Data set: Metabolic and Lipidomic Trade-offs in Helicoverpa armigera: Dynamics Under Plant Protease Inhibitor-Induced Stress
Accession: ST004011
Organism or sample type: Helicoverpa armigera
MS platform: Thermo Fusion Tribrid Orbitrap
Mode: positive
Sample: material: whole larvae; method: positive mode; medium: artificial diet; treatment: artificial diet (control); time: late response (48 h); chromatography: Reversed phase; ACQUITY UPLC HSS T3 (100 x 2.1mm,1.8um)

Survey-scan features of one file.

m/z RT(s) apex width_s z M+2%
635.5254 565 9.0e4 26 - -
482.5300 565 8.9e4 15 - -
421.3292 565 6.6e4 17 - -
990.6680 565 6.0e4 9 - -
881.5167 565 5.7e4 19 - -
653.5360 565 5.1e4 15 - -
414.4307 565 5.0e4 17 - -
859.5342 565 4.2e4 15 - -
647.4868 567 7.4e5 13 1 -
661.5290 567 4.7e5 15 1 -
395.3886 567 3.2e5 22 1 -
560.4764 567 1.3e5 42 - -
417.3706 567 1.3e5 15 - -
568.4580 567 6.4e4 11 - -
725.4960 567 5.3e4 15 - -
697.5731 567 5.0e4 20 - -
587.4292 567 4.7e4 30 - -
782.5341 567 4.6e4 11 - -
590.4775 567 4.2e4 19 - -
695.5107 569 5.0e5 15 1 9
691.5394 569 4.7e5 15 1 10
647.5387 569 2.9e5 13 1 -
607.5461 569 1.5e5 11 1 -
763.4982 569 1.1e5 11 - -
823.5670 569 1.1e5 17 - -
625.5564 569 1.0e5 11 1 -
615.4998 569 9.8e4 15 1 -
517.3447 569 6.1e4 7 - -
616.4211 569 6.0e4 11 - -
651.5413 569 5.9e4 11 - -
733.5229 569 4.9e4 20 - -
621.4485 569 4.2e4 13 - -
668.5471 570 6.3e5 15 1 -
766.5391 570 3.8e5 17 1 16
794.5342 570 3.4e5 17 - -
622.5043 570 1.1e5 24 1 -
419.3522 570 1.0e5 11 - -
645.4710 570 9.0e4 31 1 -
709.5740 570 8.2e4 44 1 -
497.5409 570 5.9e4 11 - -
309.2063 570 5.9e4 20 - -
949.4133 570 5.5e4 7 - -
762.5664 570 5.2e4 15 - -
831.4857 570 5.2e4 7 - -
448.4151 570 4.4e4 9 - -
601.4713 570 4.4e4 17 - -
605.5299 572 1.8e5 15 1 -
640.5673 572 1.6e5 7 1 -
786.5068 572 9.7e4 9 1 -
627.4605 572 9.6e4 17 1 -
689.4764 572 8.7e4 11 - -
695.5576 572 8.4e4 11 - -
601.5240 572 7.5e4 15 - -
567.5830 572 6.6e4 15 - -
768.5188 572 5.2e4 9 - -
645.5223 574 5.1e5 11 1 -
740.5239 574 1.4e5 26 - -
828.5549 574 7.3e4 13 - -
745.5030 574 6.9e4 18 - -
818.5923 574 6.1e4 16 - -
653.4760 576 2.6e5 13 1 -
750.5051 576 1.7e5 15 - -
447.1169 576 1.6e5 210 - -
680.4812 576 1.4e5 225 - -
771.5181 576 1.4e5 16 - -
566.8893 576 1.4e5 66 - -
412.4151 576 1.3e5 18 - -
291.1956 576 1.2e5 22 - -
629.4761 578 5.0e5 28 1 -
762.5288 578 4.9e5 16 1 -
202.0777 578 3.3e5 7 - -
482.4936 578 3.3e5 9 - -
430.9141 578 3.2e5 55 - -
648.5203 578 3.0e5 11 - -
599.5043 578 3.0e5 7 - -
822.5631 578 2.9e5 24 - -
793.4994 578 2.7e5 9 - -
464.1434 578 2.7e5 408 1 -
663.4543 578 2.7e5 9 1 -
305.2687 578 2.6e5 26 - -
764.5811 578 2.6e5 9 1 -
795.5374 578 2.5e5 18 - -
511.3290 578 2.4e5 9 2 -
686.4765 578 2.4e5 16 - -
666.5311 578 2.2e5 11 - -
702.5366 578 2.1e5 9 - -
671.4869 578 2.1e5 13 - -
759.5742 578 2.0e5 42 - -
746.5625 578 2.0e5 11 - -
577.3673 578 1.9e5 15 - -
498.9016 578 1.8e5 66 - -
744.5995 578 1.5e5 26 - -
309.2425 578 1.5e5 11 - -
754.5821 578 1.5e5 9 - -
385.3508 578 1.5e5 15 - -
420.8852 578 1.4e5 68 - -
613.6247 578 1.4e5 11 - -
640.5516 578 1.4e5 40 - -
806.4946 578 1.3e5 15 - -
226.9516 578 1.3e5 44 - -
599.3798 578 1.3e5 9 - -
690.5078 578 1.2e5 16 - -
716.5517 578 1.2e5 11 - -
311.2220 578 9.0e4 13 - -
663.5311 580 8.2e5 11 1 -
703.5392 580 5.1e5 20 1 -
559.4729 580 3.3e5 40 - -
533.3412 580 1.8e5 27 2 -
483.4972 580 1.7e5 9 - -
467.3020 580 1.6e5 9 - -
313.2737 580 1.4e5 11 - -
555.3545 580 1.4e5 80 - -
311.2582 580 1.3e5 50 - -
434.3972 580 1.3e5 9 - -
468.3898 580 1.1e5 16 - -
347.3157 580 9.8e4 15 - -
762.5076 581 8.6e5 13 1 -
1045.9834 581 5.7e5 9 1 -
712.4918 581 4.7e5 20 1 -
784.5131 581 3.7e5 22 1 -
711.5294 581 2.8e5 18 - -
512.5657 581 1.8e5 16 - -
784.4902 581 1.3e5 9 - -
624.8480 581 9.4e4 61 - -
815.4820 581 7.2e4 16 - -
336.3109 581 6.7e4 31 - -
293.2476 581 4.3e4 28 - -
515.9624 583 3.2e5 11 - -
509.0815 583 3.2e5 9 - -
469.3656 583 2.6e5 11 - -
699.5448 583 1.8e5 20 1 -
844.5086 583 1.2e5 15 - -
516.9747 583 1.1e5 13 - -
549.4520 583 1.1e5 26 - -
510.0736 583 1.0e5 13 - -
488.8727 583 9.6e4 70 - -
603.4126 583 8.0e4 18 - -
353.2324 583 7.3e4 92 - -
516.4407 585 7.0e5 16 1 -
608.4891 585 4.7e5 13 1 -
521.3962 585 2.6e5 13 - -
512.5771 585 1.4e5 9 - -
554.4552 585 9.3e4 9 - -
448.3918 585 9.2e4 11 - -
716.5236 587 5.7e5 28 1 16
772.5505 587 3.5e5 17 1 -
613.4448 587 3.3e5 15 1 -
366.3732 587 2.6e5 13 - -
651.5186 587 1.9e5 9 1 -
512.4184 587 1.2e5 16 - -
512.4307 587 9.3e4 18 - -
540.4621 587 9.2e4 39 - -
513.5479 587 7.1e4 11 - -
355.2844 587 7.1e4 20 - -
751.5092 587 5.6e4 11 - -
453.3344 589 7.8e5 11 1 -
776.5214 589 7.3e5 17 1 -
782.4714 589 6.2e5 11 1 -
427.3786 589 5.5e5 15 1 -
599.4658 589 5.4e5 20 - -
850.4592 589 2.7e5 7 - -
655.4783 589 1.9e5 13 1 -
449.3608 589 1.8e5 9 - -
918.4465 589 1.7e5 11 - -
571.4336 589 1.3e5 18 - -
340.3575 589 1.1e5 22 - -
482.4052 589 1.0e5 41 - -
556.2581 589 8.4e4 7 - -
545.4179 589 7.5e4 24 - -
685.5018 589 6.8e4 11 - -
469.3292 590 8.8e5 15 1 -
597.4497 590 7.4e5 15 1 -
677.5337 590 6.2e5 9 1 9
605.4758 590 6.1e5 26 1 -
619.4920 590 4.4e5 17 1 -
826.5370 590 3.6e5 17 1 -
649.5020 590 3.1e5 13 - -
700.5196 590 2.0e5 15 1 -
566.4778 590 1.9e5 41 - -
644.5468 590 1.3e5 7 - -
504.4408 590 1.2e5 9 - -
475.3896 590 1.1e5 9 - -
444.4049 590 9.6e4 19 - -
482.4564 590 8.2e4 7 - -
514.4614 590 7.8e4 9 - -
423.2755 590 6.6e4 59 - -
496.5094 592 5.4e5 17 - -
600.5209 592 4.3e5 15 - -
573.4496 592 3.2e5 37 1 -
598.5049 592 2.1e5 17 - -
603.4604 592 2.1e5 17 - -
749.5541 592 9.2e4 11 - -
619.5056 592 9.1e4 11 - -
475.3787 592 7.4e4 13 - -
654.5677 592 6.9e4 13 - -
307.1905 592 6.7e4 26 - -
552.4720 592 6.1e4 18 - -
464.4474 592 5.6e4 9 - -
835.5342 594 4.9e5 13 1 29
803.0381 594 4.7e5 9 1 -
804.6134 594 3.6e5 23 1 16
824.5946 594 2.8e5 11 1 37
857.5163 594 2.8e5 15 1 -
565.4828 594 2.4e5 23 - -
672.5789 594 2.0e5 11 - -
938.5119 594 2.0e5 15 1 -
781.5914 594 1.7e5 13 - -
533.4572 594 1.1e5 11 - -
538.4477 594 1.1e5 11 - -
506.4575 594 1.1e5 11 - -
653.5463 594 1.0e5 15 - -
788.5795 594 9.3e4 26 - -
887.5151 594 9.1e4 11 - -
734.5343 594 8.8e4 11 - -
279.1592 594 8.6e4 38 - -
635.5250 594 7.6e4 15 - -
429.0890 594 7.1e4 34 - -
942.5479 594 7.1e4 21 - -
613.4230 594 6.5e4 9 - -
789.5283 594 6.5e4 11 - -
661.5149 594 6.0e4 7 - -
780.5977 596 6.1e5 11 1 -
665.5472 596 5.9e5 23 - -
431.3863 596 5.2e5 13 1 -
818.5109 596 5.1e5 9 1 -
678.5075 596 4.8e5 11 1 -
614.5366 596 4.7e5 24 1 -
765.5132 596 4.2e5 11 1 -
670.5628 596 3.3e5 11 - -
750.0314 596 3.0e5 7 2 -
639.5311 596 2.7e5 11 1 -
760.5498 596 2.6e5 23 1 30
780.5212 596 2.5e5 9 - -
780.6099 596 2.2e5 11 - -
645.4973 596 1.8e5 13 - -
833.5006 596 1.8e5 9 - -
860.4958 596 1.8e5 13 1 -
1006.4998 596 1.4e5 11 1 -
791.5477 596 1.3e5 9 1 -
879.4983 596 1.2e5 19 1 -
620.5256 596 1.1e5 13 - -
454.4625 596 8.9e4 7 - -
672.5418 596 8.7e4 7 - -
621.4495 596 8.4e4 30 - -
453.4417 596 8.3e4 11 - -
647.4658 596 8.2e4 34 - -
745.6030 596 7.9e4 15 - -
901.4886 596 7.3e4 13 - -
628.5532 596 7.1e4 11 - -
1074.4869 596 6.7e4 10 - -
694.5236 596 5.9e4 12 - -
591.4992 598 5.7e5 25 - -
426.4309 598 5.5e5 13 1 -
627.5401 598 5.2e5 15 1 -
624.5207 598 3.6e5 59 - -
293.2112 598 2.4e5 133 1 -
730.5293 598 2.0e5 7 - -
497.5133 598 1.9e5 15 - -
553.3903 598 1.8e5 13 - -
662.4764 598 1.6e5 12 - -
725.5597 598 1.5e5 10 - -
393.4095 598 1.5e5 15 - -
608.4661 598 1.4e5 24 - -
721.5024 598 1.0e5 6 - -
537.4516 598 7.6e4 21 - -
755.4846 598 7.2e4 10 - -
315.2531 598 7.1e4 37 - -
431.1791 598 5.4e4 15 - -
336.3263 598 5.2e4 30 - -
341.3051 598 5.2e4 28 - -
449.3532 598 4.9e4 15 - -
776.5815 600 8.8e5 19 1 12
407.2907 600 6.2e5 19 1 -
531.4084 600 5.4e5 15 1 -
733.4791 600 1.5e5 17 - -
711.4975 600 1.0e5 17 - -
696.4766 600 9.1e4 10 - -
418.4046 600 7.8e4 12 - -
755.4604 600 7.7e4 13 - -
564.4296 600 6.7e4 12 - -
788.5234 600 5.5e4 12 - -
599.3803 600 5.1e4 13 - -
419.3522 600 4.8e4 17 - -
675.5097 602 4.6e5 13 - -
516.4259 602 1.4e5 17 - -
445.4518 604 5.2e4 17 - -
425.3627 604 4.7e4 17 - -
726.5072 606 3.6e5 21 1 -
902.5767 606 3.6e5 15 1 19
705.5547 606 3.1e5 23 1 -
700.4923 606 2.7e5 21 1 -
471.3837 606 1.9e5 13 - -
709.5265 606 9.6e4 23 - -
859.4695 606 8.7e4 11 - -
269.2112 606 5.0e4 26 - -
557.4203 606 4.7e4 12 - -
688.4920 608 9.5e5 17 1 9
575.5039 608 6.1e5 21 1 -
553.4835 608 6.1e5 23 1 -
747.5181 608 5.8e5 17 1 10
528.4992 608 5.8e5 19 1 7
739.5368 608 5.7e5 17 1 11
570.5102 608 4.6e5 53 1 -
769.5006 608 3.7e5 19 1 -
794.5788 608 3.1e5 13 1 -
760.5132 608 2.9e5 19 1 -
617.5151 608 2.5e5 21 1 -
791.4823 608 1.6e5 15 - -
710.4743 608 9.5e4 11 - -
462.3611 608 7.7e4 23 - -
766.4660 608 5.9e4 13 - -
875.5133 608 5.8e4 13 - -
392.2879 608 5.6e4 13 - -
614.5721 608 5.4e4 12 - -
452.3950 608 4.8e4 21 - -
423.2752 608 4.5e4 10 - -
609.4690 608 4.4e4 10 - -
569.5984 609 3.3e5 13 1 -
861.5497 609 2.2e5 21 1 -
799.5342 609 2.1e5 13 1 -
883.5318 609 2.0e5 26 - -
671.4655 609 1.7e5 15 1 -
256.2635 609 4.3e4 11 - -
279.2320 611 5.1e5 39 - -
615.4991 611 2.5e5 17 1 -
607.4938 611 2.0e5 25 - -
736.5339 611 1.8e5 19 - -
589.4832 611 1.1e5 26 - -
807.5250 611 9.0e4 15 - -
425.3992 611 8.3e4 11 - -
556.4709 611 8.0e4 9 - -
628.5007 611 7.4e4 34 - -
371.3158 611 6.0e4 32 - -
789.6207 611 5.8e4 17 - -
782.4944 611 5.4e4 9 - -
523.4365 611 5.4e4 9 - -
790.5601 613 3.9e5 17 1 13
696.5417 613 3.7e5 15 1 -
677.5333 613 3.1e5 11 1 -
603.4863 613 1.9e5 19 - -
564.5358 613 1.9e5 21 1 -
623.4628 613 1.5e5 19 - -
758.5339 613 1.4e5 11 - -
672.5785 613 1.4e5 15 - -
808.5111 613 1.3e5 15 1 -
773.5338 613 8.4e4 13 - -
905.5135 613 6.7e4 11 - -
682.4765 613 6.1e4 11 - -
516.4776 615 2.2e5 30 - -
770.5343 615 1.9e5 19 1 -
623.5364 615 1.7e5 15 1 -
706.5304 615 1.7e5 25 - -
730.5754 615 1.6e5 11 - -
884.5352 615 1.2e5 15 - -
570.4584 615 1.1e5 41 - -
445.3351 615 8.9e4 17 - -
563.4673 615 7.4e4 19 - -
872.5653 615 7.1e4 11 - -
673.4817 615 5.8e4 11 - -
611.4657 615 5.2e4 15 - -
407.3327 615 5.1e4 21 - -
638.5355 615 4.9e4 23 - -
577.4717 615 4.6e4 15 - -
790.5368 617 5.7e5 17 - -
657.5082 617 5.4e5 25 1 -
633.5094 617 5.2e5 17 1 32
820.5083 617 3.3e5 11 1 -
796.5500 617 2.8e5 15 1 -
675.5179 617 2.2e5 11 1 -
581.5160 617 1.4e5 13 - -
623.4437 617 1.2e5 9 - -
510.4888 617 1.1e5 9 - -
785.5544 617 9.4e4 13 - -
730.5883 617 8.7e4 9 - -
298.2458 617 7.6e4 19 - -
737.5375 617 6.7e4 13 - -
596.4897 617 6.3e4 13 - -
723.5164 617 5.1e4 9 - -
846.5247 619 4.5e5 9 1 -
530.4560 619 2.9e5 21 1 -
699.5429 619 2.7e5 11 1 -
824.5786 619 2.2e5 11 1 -
423.4199 619 2.1e5 15 - -
613.4811 619 2.0e5 11 - -
730.5009 619 1.9e5 13 - -
866.5766 619 1.6e5 9 1 -
625.5242 619 1.6e5 34 - -
587.4664 619 1.3e5 9 - -
624.5565 619 1.2e5 15 - -
768.4955 619 8.5e4 11 - -
312.1654 619 6.6e4 39 - -
611.5251 619 6.5e4 34 - -
535.4726 621 9.4e5 28 1 -
490.4622 621 7.9e5 9 1 -
647.5129 621 6.4e5 15 1 -
681.4953 621 3.4e5 13 1 -
582.5088 621 3.0e5 20 1 -
617.4551 621 1.7e5 15 - -
280.2353 621 1.2e5 36 - -
299.2582 621 1.0e5 17 - -
